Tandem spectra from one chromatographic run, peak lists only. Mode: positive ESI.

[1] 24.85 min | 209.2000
100.1376 17
113.1057 2
123.0350 9
124.0811 6
126.0596 3
135.1052 8
137.0539 5
138.0537 4
139.0503 42
148.9730 48
149.9907 3
151.0811 9
152.1271 29
153.0874 21
163.0313 10
167.0095 39
167.9741 3
173.1196 2
181.1962 5
182.0946 69
190.9733 100
192.1157 20

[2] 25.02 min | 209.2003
69.0862 3
95.1134 4
100.1313 15
121.0983 5
123.1576 5
123.9948 14
135.1011 4
139.0616 20
148.9959 50
151.0624 6
152.1132 31
153.1299 9
163.1572 9
166.1571 11
167.0661 41
168.1732 3
177.0161 3
179.1960 3
181.1806 8
182.1532 75
191.0678 100
192.1252 19

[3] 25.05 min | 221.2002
123.0524 2
124.1431 2
125.0012 16
133.0438 8
137.1281 2
147.1902 6
149.1694 11
150.1098 3
155.0877 3
157.1462 4
161.1044 39
162.0586 31
165.1312 5
175.1829 21
176.1293 5
177.2042 10
179.0992 36
180.0875 3
193.1804 26
197.0685 2
203.1437 100
209.0998 2

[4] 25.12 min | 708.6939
227.2315 2
323.3083 3
411.3655 12
435.2865 2
463.4202 4
508.4282 3
523.4616 2
549.5164 3
623.5873 3
632.6437 73
648.5972 2
650.5576 100
663.6001 12
673.6161 3
689.6784 2
690.6690 24
691.5525 13

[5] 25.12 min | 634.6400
252.2684 10
253.2719 12
254.2753 4
264.2683 75
265.2714 100
266.2748 28
282.2788 19
283.2819 24
284.2845 7
368.3882 8
369.3912 3
370.3950 2
615.6243 2
616.6354 17
634.6425 6

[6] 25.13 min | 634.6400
264.2677 62
265.2337 63
266.2070 20
282.2353 8
283.2317 8
284.2332 3
368.3713 6
369.3834 7
370.3587 2
603.6586 13
604.6219 12
615.6786 100
616.5760 95
617.1887 3
634.6478 6

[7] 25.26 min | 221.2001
81.1007 4
123.0070 4
125.0970 6
126.9705 5
133.0569 3
135.1794 6
136.1560 19
147.1310 5
152.0121 7
156.8806 4
161.0877 35
161.9626 27
163.0779 19
165.1331 40
175.1896 30
176.9626 11
179.0925 25
185.1799 9
193.1869 19
203.1009 100
204.1237 15
206.0775 5

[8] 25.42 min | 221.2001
104.0906 3
109.0955 5
111.0384 5
113.0303 6
121.9889 5
123.0349 9
147.0129 6
149.0688 11
159.0202 5
161.0138 42
161.9620 30
163.1108 18
164.1575 18
165.1015 13
175.1189 7
177.0028 12
178.0882 5
179.0716 14
180.1825 5
193.0170 33
203.0585 100
204.0711 22

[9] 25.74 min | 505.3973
245.2119 8
252.9749 17
266.9984 7
269.0063 10
281.3215 10
355.2934 8
391.3131 14
417.2777 10
428.2472 10
443.4388 13
445.2993 27
446.2949 8
447.2723 18
449.3319 8
459.3228 12
461.2487 11
463.3333 10
469.4124 11
487.2960 74
488.3102 30
496.7680 100
497.4251 34

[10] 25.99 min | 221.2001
121.0860 7
123.0534 3
139.0601 3
147.0738 8
150.0401 8
151.0998 9
159.1220 6
160.9918 37
162.0312 11
163.1658 13
164.1860 13
165.1358 18
175.0630 25
177.1432 8
179.0556 21
180.0881 20
185.2230 4
193.0886 27
196.8782 5
203.0177 100
204.0190 17
209.0504 9

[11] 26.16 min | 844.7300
544.5106 2
545.5234 6
546.5410 12
547.5540 17
548.5350 16
549.5116 17
572.5479 4
573.5416 4
597.5763 4
598.5732 16
599.5483 22
600.5518 3
601.5565 4
809.7224 10
827.1335 10
827.7742 100

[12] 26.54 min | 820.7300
519.5322 7
520.5381 21
521.5309 42
522.5424 68
523.5221 61
545.5249 8
546.5300 30
547.5350 39
548.5466 23
549.5374 26
551.6181 3
573.5728 8
574.5759 27
575.5501 40
576.5759 15
577.5776 18
601.5820 5
602.6027 23
603.6050 37
785.7410 15
802.7722 5
803.7931 100

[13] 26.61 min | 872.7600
571.5959 3
572.6059 7
573.6575 21
574.5935 39
575.5513 29
576.5629 7
577.5664 5
599.6633 13
600.6004 36
601.5616 25
836.8066 5
837.8239 7
854.9001 58
855.7864 100

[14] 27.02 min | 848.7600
547.6847 27
548.6765 59
549.6303 72
550.5421 100
551.4705 48
552.4490 2
573.6404 25
574.6423 69
575.5911 51
576.5312 53
577.5128 26
578.5283 4
601.6409 24
602.5822 73
603.5070 40
604.5106 5
812.7701 9
813.7365 10
830.8254 57
831.7347 63
832.7142 5

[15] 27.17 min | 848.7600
524.5643 2
547.5542 7
548.5408 17
549.5541 34
550.5579 44
551.5669 50
552.5552 18
553.5630 17
573.5970 19
574.5557 61
575.5625 78
576.5695 27
577.5791 32
578.5770 6
579.5803 7
601.5868 5
602.5901 22
603.5566 31
813.8227 25
830.8769 8
831.8113 100
832.4888 2

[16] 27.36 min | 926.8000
313.3163 6
314.3060 4
575.6372 6
576.6160 13
577.6095 19
578.5775 30
579.5585 11
601.6342 4
602.6113 9
603.6147 14
604.6059 25
605.5849 9
625.6531 13
626.5948 33
627.5683 17
628.5795 9
651.6580 13
652.6255 40
653.5912 16
890.7852 5
908.9128 100
909.7186 71

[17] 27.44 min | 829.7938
95.0846 10
109.1004 5
145.9359 4
156.0403 4
218.9084 3
225.2203 7
272.2960 8
273.7892 4
398.1057 3
506.5462 4
509.1015 4
523.4705 46
570.5453 100

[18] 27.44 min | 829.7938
523.5406 56
524.4562 8
570.5624 100
571.3622 18
812.7869 7

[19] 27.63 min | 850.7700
548.5775 2
549.5905 8
550.5905 19
551.6163 38
552.6066 65
553.5799 66
575.6639 25
576.6199 82
577.5960 100
578.5958 13
579.5866 15
604.6127 5
605.6073 7
815.8735 3
833.8571 14

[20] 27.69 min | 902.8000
576.6020 3
577.5711 9
578.5908 15
579.5826 9
599.5582 7
600.5954 20
601.5988 30
602.5939 49
603.5773 44
604.5801 35
605.5706 26
606.5889 7
607.5895 5
627.6064 6
628.6016 17
629.6052 13
866.7874 7
867.8237 12
884.8531 60
885.8051 100

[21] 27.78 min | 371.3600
135.0641 27
147.0680 28
148.0815 26
161.1336 34
162.1317 31
175.1572 24
189.1845 28
190.1586 30
204.2302 30
215.2008 33
216.2294 45
230.2389 31
234.2731 33
243.2479 43
244.2542 100
245.2627 29
257.2329 25
258.2853 53
259.2931 42
260.3032 69
274.3341 47
288.3394 47

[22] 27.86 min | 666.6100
262.9007 2
311.3302 3
367.3164 4
368.7602 4
369.3829 42
370.3716 100
371.3563 71
608.6318 4
609.5031 4
610.5157 14
631.5699 7
648.6730 18
649.6306 23

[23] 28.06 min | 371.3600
147.0477 29
149.0827 30
161.0995 40
162.0987 36
175.2281 31
190.1478 33
203.1599 30
204.1674 35
205.1763 29
216.1852 48
230.1832 36
234.2129 38
243.1875 46
244.2111 100
245.2123 40
248.2585 31
258.2263 59
259.2236 49
260.2414 58
261.2414 30
274.2693 51
288.2961 56

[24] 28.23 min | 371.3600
135.0545 29
147.0682 30
149.0700 27
161.0781 37
162.0764 29
176.0902 25
190.1343 27
203.1624 26
204.1412 34
215.1512 30
216.1451 45
230.1704 29
234.1962 31
243.1672 48
244.1899 100
257.2071 27
258.2149 69
259.2141 33
260.2282 70
274.2547 53
288.2554 55
314.3073 25

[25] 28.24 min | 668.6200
369.3546 34
370.4127 100
371.4074 69
650.6982 4
651.6455 10

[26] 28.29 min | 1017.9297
243.1362 3
369.3534 100
493.4759 6
565.5272 5
647.6277 23
649.6091 46
661.6042 2
729.6899 4
737.6929 6

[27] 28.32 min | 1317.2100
500.4253 14
697.4247 13
1089.7701 25
1115.0256 19
1170.5458 9
1228.1497 10
1245.0585 3
1256.6882 34
1257.6824 6
1266.1190 8
1268.0916 31
1270.0765 6
1271.9575 24
1283.1710 4
1298.1040 10
1299.2300 100
1300.1953 67

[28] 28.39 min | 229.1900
95.1341 15
97.1221 3
105.0751 8
107.1029 13
109.1252 6
111.1467 3
119.0728 37
121.0249 27
123.1036 3
131.0609 8
133.0616 56
135.0124 36
145.0587 19
147.0446 99
149.0199 20
159.0626 46
161.1041 7
173.1350 100
187.0906 45
201.1490 62
211.0814 5

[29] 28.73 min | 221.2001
95.0602 15
109.0697 6
121.1401 10
133.1350 16
136.1302 22
137.1379 9
147.0314 6
150.1218 8
151.0665 20
158.0970 10
161.0621 57
162.1080 7
163.9869 10
165.1490 27
175.0694 43
178.1512 11
179.0911 9
184.9521 7
190.1987 11
193.1509 19
203.0958 100
204.1006 25

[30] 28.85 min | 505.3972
123.0709 7
192.9999 5
301.1515 6
305.2783 6
311.2797 5
411.2906 6
413.3163 6
428.3615 14
429.2140 6
445.2320 12
446.1151 6
447.2108 25
448.2720 10
449.2261 5
461.3602 10
463.8479 10
469.3451 14
477.1667 8
487.4324 66
488.3487 46
496.9849 100
505.4027 98

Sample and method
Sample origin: Homo sapiens
Acquired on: LTQ Velos ETD
Run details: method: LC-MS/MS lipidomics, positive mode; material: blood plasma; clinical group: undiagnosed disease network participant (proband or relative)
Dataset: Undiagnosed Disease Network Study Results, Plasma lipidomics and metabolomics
